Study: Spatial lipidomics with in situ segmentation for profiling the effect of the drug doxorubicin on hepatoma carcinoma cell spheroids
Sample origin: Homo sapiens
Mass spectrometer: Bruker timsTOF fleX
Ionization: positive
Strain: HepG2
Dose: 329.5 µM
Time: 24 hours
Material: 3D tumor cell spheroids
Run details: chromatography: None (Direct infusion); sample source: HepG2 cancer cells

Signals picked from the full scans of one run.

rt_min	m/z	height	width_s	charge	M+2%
4.71	732.544	9.8e3	1	1	20
4.71	786.590	7.9e3	1	1	26
4.71	758.560	7.4e3	1	1	-
4.71	782.557	5.4e3	2	-	-
4.75	501.115	4.3e3	1	1	5
4.75	395.111	8.6e3	1	1	5
4.75	261.084	5.8e3	1	1	8
4.75	527.151	5.5e3	1	1	6
4.75	283.066	4.6e3	1	1	-
4.75	203.049	4.2e3	1	1	-
4.75	239.102	4.0e3	1	-	-
4.76	760.575	1.1e4	0	1	-
4.76	732.544	8.5e3	0	1	-
4.76	786.591	6.9e3	0	1	-
4.76	758.560	6.0e3	0	1	-
4.76	361.967	9.2e3	1	1	-
4.76	344.965	4.3e3	0	1	-
4.76	760.575	1.0e4	1	1	-
4.76	732.545	8.4e3	1	1	22
4.76	786.591	7.2e3	1	1	-
4.76	758.560	5.9e3	1	1	-
4.77	395.111	8.4e3	1	1	3
4.77	527.152	7.0e3	1	1	7
4.80	361.967	9.8e3	1	1	8
4.80	357.973	4.3e3	0	1	20
4.80	247.085	4.9e3	0	1	-
4.80	344.965	4.2e3	1	1	-
4.81	433.233	4.7e3	1	1	-
4.81	184.070	2.3e4	1	1	2
4.81	732.544	1.2e4	2	1	-
4.81	760.575	1.1e4	2	1	-
4.81	786.591	8.1e3	2	1	-
4.81	758.560	7.4e3	2	-	-
4.81	782.558	4.3e3	2	1	-
4.82	395.111	7.1e3	1	1	4
4.83	782.557	6.0e3	2	1	-
4.84	808.573	4.6e3	2	1	-
4.84	760.575	1.0e4	2	1	13
4.84	786.591	8.0e3	1	1	18
4.84	273.036	2.1e4	0	1	-
4.84	732.545	1.0e4	2	1	-
4.84	758.560	7.6e3	1	1	-
4.84	398.094	4.1e3	1	-	-
4.84	184.070	1.5e4	2	-	-
4.88	395.111	8.8e3	1	1	4
4.88	283.066	4.4e3	1	1	-
4.88	261.084	4.6e3	1	1	6
4.89	760.575	6.0e3	1	-	-
4.89	361.967	5.4e3	0	1	-
4.89	184.070	2.0e4	0	1	1
4.89	273.035	1.8e4	1	1	-
4.89	361.967	5.7e3	1	1	6
4.90	732.544	9.3e3	1	1	21
4.90	760.575	8.8e3	1	1	11
4.90	758.560	6.8e3	1	1	-
4.90	786.591	5.9e3	1	-	-
4.90	457.013	5.5e3	0	-	-
4.90	283.066	4.2e3	0	1	-
4.90	261.084	4.8e3	1	1	5
4.91	395.111	9.3e3	1	1	-
4.91	527.152	7.7e3	1	-	-
4.91	203.049	4.7e3	1	-	-
4.91	239.103	4.6e3	2	1	5
4.93	433.233	4.9e3	1	-	-
4.93	786.591	6.5e3	2	-	-
4.93	760.575	9.4e3	2	-	-
4.93	732.544	8.7e3	2	1	-
4.93	758.560	6.4e3	2	-	-
4.94	361.967	7.3e3	1	-	-
4.94	357.973	5.1e3	0	1	13
4.94	361.967	7.1e3	0	-	-
4.94	433.233	6.9e3	0	1	9
4.94	758.560	6.8e3	0	1	-
4.94	247.085	4.4e3	0	1	-
4.94	760.575	1.1e4	0	1	13
4.94	732.544	9.8e3	0	1	22
4.94	786.591	8.3e3	0	1	22
4.95	395.111	7.8e3	1	1	3
4.97	273.036	1.6e4	0	1	-
4.97	361.967	4.3e3	0	-	-
4.97	782.557	7.9e3	2	1	-
4.97	808.573	5.9e3	2	1	-
4.97	754.526	4.5e3	2	1	-
4.98	184.070	2.0e4	2	1	1
4.98	361.967	4.6e3	1	-	-
4.98	760.575	1.6e4	2	1	12
4.98	732.544	1.4e4	1	1	23
4.98	786.591	1.2e4	1	1	20
4.98	758.560	1.1e4	1	1	-
5.01	395.111	7.3e3	1	1	4
5.01	283.066	4.5e3	1	-	-
5.01	261.084	4.5e3	1	1	-
5.02	527.152	4.0e3	1	1	-
5.02	184.070	1.5e4	0	-	-
5.02	760.575	5.7e3	0	1	-
5.02	732.544	5.3e3	0	1	21
5.03	184.070	1.9e4	1	1	2
5.03	760.575	9.4e3	1	1	10
5.03	732.544	8.0e3	1	1	22
5.03	361.967	7.2e3	1	1	6
5.03	786.590	6.0e3	1	1	21
5.03	758.560	5.5e3	1	1	-
5.03	433.233	4.0e3	1	-	-
5.04	395.111	7.8e3	1	1	4
5.04	527.152	7.4e3	1	1	7
5.07	732.545	7.0e3	2	1	17
5.07	760.575	6.9e3	2	1	-
5.07	758.560	5.7e3	1	1	-
5.07	786.591	5.2e3	2	1	19
5.07	273.036	2.3e4	0	1	3
5.07	184.070	1.8e4	1	1	-
5.08	184.070	1.9e4	1	1	2
5.08	273.035	1.7e4	1	1	-
5.08	361.967	5.4e3	1	1	7
5.08	760.575	9.5e3	1	1	12
5.08	732.544	8.2e3	1	1	23
5.08	786.590	6.7e3	1	1	20
5.08	758.560	5.7e3	1	1	-
5.09	395.111	7.3e3	1	1	-
5.09	261.084	4.1e3	1	-	-
5.10	184.070	2.2e4	2	1	-
5.10	760.575	1.3e4	2	1	12
5.10	732.544	1.0e4	2	1	28
5.10	786.591	8.6e3	2	1	-
5.10	758.560	7.5e3	2	-	-
5.10	808.573	5.2e3	2	1	-
5.10	754.526	4.4e3	2	1	-
5.10	273.036	1.5e4	1	1	2
5.10	361.967	4.0e3	1	-	-
5.13	782.557	8.8e3	1	1	-
5.14	184.070	1.6e4	1	-	-
5.14	273.036	1.0e4	0	1	-
5.15	395.111	8.7e3	1	1	4
5.15	283.066	6.4e3	1	-	-
5.15	527.152	5.3e3	1	1	-
5.15	203.050	4.9e3	0	-	-
5.15	261.084	4.9e3	1	1	6
5.16	361.967	6.2e3	1	1	8
5.17	273.036	2.1e4	1	1	4
5.17	760.575	8.1e3	1	1	12
5.17	732.544	7.8e3	1	1	25
5.17	758.560	5.5e3	1	1	-
5.17	786.591	5.5e3	1	1	21
5.17	433.233	3.9e3	1	1	-
5.18	395.111	8.7e3	1	1	5
5.18	527.152	7.0e3	1	1	5
5.18	203.050	4.3e3	0	1	-
5.20	361.967	5.9e3	1	1	9
5.21	184.070	2.0e4	1	1	-
5.21	273.036	1.3e4	2	1	-
5.21	760.575	8.3e3	1	1	12
5.21	732.544	7.8e3	1	1	20
5.21	786.590	6.3e3	1	1	20
5.21	758.560	5.8e3	1	1	-
5.21	361.967	8.5e3	0	1	-
5.21	247.084	5.0e3	0	1	-
5.22	184.070	2.2e4	0	-	-
5.22	433.233	4.4e3	1	1	-
5.22	760.575	9.3e3	1	1	-
5.22	732.545	8.2e3	1	-	-
5.22	786.590	6.2e3	1	-	-
5.22	758.560	5.7e3	1	-	-
5.22	395.111	6.3e3	1	1	-
5.24	273.035	1.6e4	2	1	-
5.24	433.233	3.9e3	0	1	10
5.25	760.575	1.8e4	2	1	12
5.25	732.544	1.6e4	2	1	19
5.25	786.591	1.4e4	2	1	21
5.25	758.560	1.3e4	2	1	-
5.25	782.557	9.9e3	2	1	-
5.25	808.573	8.8e3	2	1	-
5.25	754.526	7.0e3	1	1	-
5.25	395.111	6.3e3	1	-	-
5.25	780.541	5.8e3	2	1	-
5.25	706.529	4.3e3	2	1	-
5.27	273.036	8.1e3	1	1	-
5.29	395.111	6.9e3	1	1	3
5.30	782.557	4.1e3	1	1	-
5.30	760.575	1.3e4	1	1	11
5.30	786.590	8.4e3	1	1	24
5.30	361.967	8.4e3	1	1	7
5.30	732.544	1.2e4	1	1	20
5.30	758.560	8.1e3	1	1	-
5.30	433.233	3.9e3	1	1	14
5.32	527.151	6.7e3	2	1	7
5.32	395.111	8.8e3	1	1	5
5.32	261.084	4.8e3	1	-	-
5.34	273.036	1.6e4	1	-	-
5.34	760.575	6.8e3	1	-	-
5.34	732.544	6.1e3	1	-	-
5.34	758.559	5.0e3	1	-	-
5.34	184.070	1.5e4	1	-	-
5.35	361.967	6.0e3	1	1	7
5.35	273.035	2.3e4	0	1	3
5.35	732.544	8.3e3	1	1	-
5.35	786.591	6.3e3	1	-	-
5.36	760.575	9.4e3	1	1	-
5.36	758.560	5.8e3	1	1	-
5.36	782.557	4.0e3	1	1	-
5.36	395.111	5.6e3	1	1	-
5.38	395.111	4.5e3	1	1	-
5.41	184.070	2.1e4	2	1	-
5.41	760.575	1.3e4	2	1	13
5.41	273.035	1.2e4	1	-	-
5.41	732.544	1.0e4	2	1	26
5.41	786.591	8.4e3	3	1	24
5.41	782.557	7.8e3	2	1	-
5.41	758.560	7.2e3	2	1	-
5.41	808.573	4.6e3	3	1	-
5.41	754.526	4.0e3	1	-	-
5.43	283.066	4.4e3	1	1	4
5.43	261.084	3.9e3	1	1	-
5.43	395.111	7.0e3	1	1	4
5.44	184.070	2.0e4	0	1	2
5.44	273.035	1.9e4	1	1	-
5.44	760.575	1.2e4	1	1	14
5.44	732.544	1.0e4	1	1	23
5.44	786.590	8.0e3	1	1	23
5.44	758.559	7.0e3	1	1	-
5.44	782.558	4.3e3	1	1	-
5.46	395.111	8.8e3	2	-	-
5.46	527.152	7.3e3	1	1	5
5.46	367.105	6.4e3	2	-	-
5.48	758.560	8.2e3	1	-	-
5.48	760.575	1.3e4	1	1	12
5.48	732.544	1.1e4	1	1	21
5.48	786.591	9.2e3	1	1	18
5.48	361.967	8.1e3	1	1	6
5.49	395.111	6.0e3	1	-	-
5.50	760.575	1.2e4	1	1	11
5.50	732.544	9.6e3	1	1	21
5.50	786.590	8.2e3	1	1	21
5.50	758.560	6.9e3	1	1	-
5.50	782.557	4.6e3	1	-	-
5.52	808.573	4.8e3	3	1	-
5.52	782.557	6.5e3	1	1	-
5.52	395.111	6.5e3	1	-	-
5.52	754.526	4.8e3	1	1	-
5.52	760.575	1.2e4	1	-	-
5.52	732.544	1.2e4	1	1	19
5.52	786.591	9.6e3	1	1	-
5.52	273.035	1.7e4	1	1	4
5.52	361.967	4.2e3	1	-	-
5.52	759.563	4.1e3	1	-	-
5.52	758.560	8.4e3	1	-	-
5.53	761.579	5.8e3	1	1	-
5.54	457.013	9.2e3	1	-	-
5.54	273.035	1.5e4	2	1	-
5.57	283.066	6.2e3	0	1	-
5.57	527.152	5.7e3	0	1	-
5.57	501.115	5.0e3	0	1	5
5.57	203.049	4.8e3	0	-	-
5.57	395.111	8.2e3	0	1	-
5.57	261.084	4.5e3	0	1	7
5.58	184.070	1.3e4	1	1	-
5.60	395.111	7.7e3	2	-	-
5.60	527.151	6.4e3	1	1	4
5.60	239.102	3.9e3	1	1	5
5.63	760.575	1.2e4	1	1	13
5.63	732.544	1.1e4	1	1	-
5.63	786.591	8.9e3	1	1	18
5.63	758.560	8.7e3	1	1	-
5.63	357.973	5.7e3	0	1	17
5.63	361.967	1.2e4	1	1	7
5.63	344.965	5.6e3	1	1	-
5.63	433.233	5.1e3	1	1	9
5.63	395.111	8.6e3	0	1	-
5.63	283.066	4.2e3	0	-	-
5.66	273.036	1.0e4	0	1	-
5.66	395.111	5.5e3	1	-	-
5.66	780.542	4.9e3	1	1	-
5.67	184.070	2.3e4	0	1	2
5.67	732.544	1.1e4	1	1	20
5.67	782.557	9.1e3	1	1	-
5.67	758.560	7.2e3	1	1	-
5.67	754.526	6.0e3	1	1	-
5.67	808.573	5.7e3	1	1	-
5.67	760.575	1.3e4	1	1	11
5.67	786.590	9.1e3	1	1	24
5.68	808.573	5.2e3	2	-	-
5.68	395.111	4.4e3	1	1	5
5.68	457.013	4.0e3	0	-	-
5.70	184.070	2.2e4	1	-	-
5.70	760.575	1.3e4	1	1	-
5.70	786.590	8.9e3	1	1	-
5.70	732.544	1.0e4	2	1	28
5.70	758.560	7.1e3	1	1	-
5.70	273.036	1.9e4	0	1	-
5.71	395.111	5.1e3	1	1	5
5.73	184.070	1.4e4	1	1	-
5.73	273.036	1.9e4	1	-	-
5.73	760.575	1.1e4	1	1	12
5.73	732.544	1.0e4	1	1	20
5.73	758.560	7.2e3	1	1	-
5.73	786.591	6.9e3	1	1	22
5.73	361.967	5.9e3	1	1	-
5.74	395.111	5.0e3	1	1	-
5.74	527.152	4.4e3	1	1	-
5.77	357.973	5.1e3	0	1	-
5.78	361.967	1.6e4	0	1	8
5.78	344.965	6.3e3	1	1	-
5.78	433.233	5.7e3	1	-	-
5.78	245.041	4.4e3	1	-	-
5.78	395.111	7.8e3	0	1	-
5.78	433.233	5.6e3	0	1	-
5.78	247.085	4.0e3	0	-	-
5.78	457.014	4.0e3	0	-	-
5.78	732.544	1.2e4	0	1	-
5.78	786.591	1.1e4	0	1	22
5.78	758.560	9.1e3	0	1	-
5.80	457.014	4.4e3	0	-	-
5.80	273.036	1.5e4	0	1	-
5.80	361.967	4.5e3	0	-	-
5.80	782.557	8.2e3	2	1	-
5.81	808.573	6.4e3	2	1	-
5.81	754.526	6.0e3	2	-	-
5.81	273.036	2.1e4	0	1	-
5.81	760.575	1.9e4	1	1	-
5.81	732.544	1.8e4	1	1	17
5.81	758.560	1.2e4	1	1	-
5.81	786.591	1.2e4	1	1	-
5.81	784.572	4.7e3	1	-	-
5.81	706.529	4.0e3	1	1	-
5.82	780.542	5.1e3	2	-	-
5.82	273.035	1.1e4	0	1	-
5.84	760.575	1.4e4	1	1	12
5.84	273.035	1.3e4	1	1	4
5.84	732.544	1.2e4	1	1	22
5.84	786.590	1.1e4	1	1	23
5.84	758.560	9.6e3	1	1	-
5.86	395.111	4.4e3	1	-	-
5.87	184.070	1.4e4	0	-	-
5.87	273.035	1.2e4	0	1	-
5.89	273.035	1.5e4	1	1	4
5.89	732.544	6.8e3	2	1	-
5.89	760.575	6.6e3	2	1	13
5.89	361.967	5.1e3	2	-	-
5.89	786.591	4.6e3	2	1	-
5.89	758.560	4.4e3	2	1	-
5.89	527.152	4.9e3	2	-	-
5.91	395.111	4.8e3	2	-	-
5.92	732.544	1.3e4	1	1	-
5.92	361.967	1.1e4	1	1	7
5.92	786.591	1.1e4	1	1	-
5.92	758.560	1.0e4	1	1	-
5.92	357.973	7.4e3	0	1	16
5.92	344.965	4.7e3	1	-	-
5.92	247.085	4.3e3	0	1	-
5.92	375.983	4.3e3	0	1	-
5.92	433.233	4.0e3	1	1	-
5.92	760.575	1.3e4	1	1	12
5.92	782.558	4.9e3	2	-	-
5.93	457.014	6.2e3	0	-	-
5.93	395.111	5.2e3	1	-	-
5.94	496.715	1.9e4	0	1	-
5.94	382.820	1.8e4	0	1	-
5.94	381.813	9.1e3	0	-	-
5.94	457.014	7.9e3	0	1	-
5.94	495.708	6.1e3	0	-	-
5.94	246.806	5.0e3	0	-	-
5.94	360.701	4.0e3	0	-	-
5.94	395.111	5.5e3	1	1	-
5.95	760.575	1.4e4	2	1	-
5.95	732.544	1.2e4	2	1	18
5.95	786.591	1.0e4	2	1	-
5.95	758.560	8.9e3	2	1	-
5.96	273.036	1.5e4	0	1	-
5.98	733.548	4.3e3	1	-	-
5.98	760.575	1.1e4	1	-	-
5.98	782.557	9.9e3	1	1	24
5.98	808.573	8.4e3	1	1	-
5.98	758.560	7.5e3	1	1	-
5.98	754.526	6.6e3	1	1	27
5.98	780.542	5.4e3	0	1	-
5.99	273.035	1.0e4	0	1	-
6.01	395.111	5.1e3	1	1	-
6.03	273.035	1.2e4	1	1	-
6.04	366.104	1.7e4	2	1	-
6.04	395.111	4.8e3	2	1	4
6.04	527.151	4.7e3	1	1	7
6.06	184.070	2.0e4	1	1	-
6.06	732.544	1.1e4	1	-	-
6.06	786.591	9.3e3	0	1	-
6.06	758.560	8.5e3	1	1	-
6.06	361.967	8.2e3	1	1	8
6.06	761.579	6.1e3	1	1	-
6.06	733.548	4.6e3	1	-	-
6.07	274.039	4.9e3	1	1	-
6.07	395.111	6.7e3	1	-	-
6.08	760.575	1.4e4	1	1	12
6.08	786.591	9.7e3	1	1	23
6.08	733.548	5.0e3	1	-	-
6.09	273.036	1.0e4	1	-	-
6.13	754.526	5.4e3	2	-	-
6.13	395.111	4.5e3	1	1	5
6.13	732.544	1.1e4	1	-	-
6.13	758.560	8.2e3	1	-	-
6.13	782.557	8.1e3	3	1	-
6.13	808.573	6.3e3	2	1	-
6.13	780.542	4.2e3	2	1	-
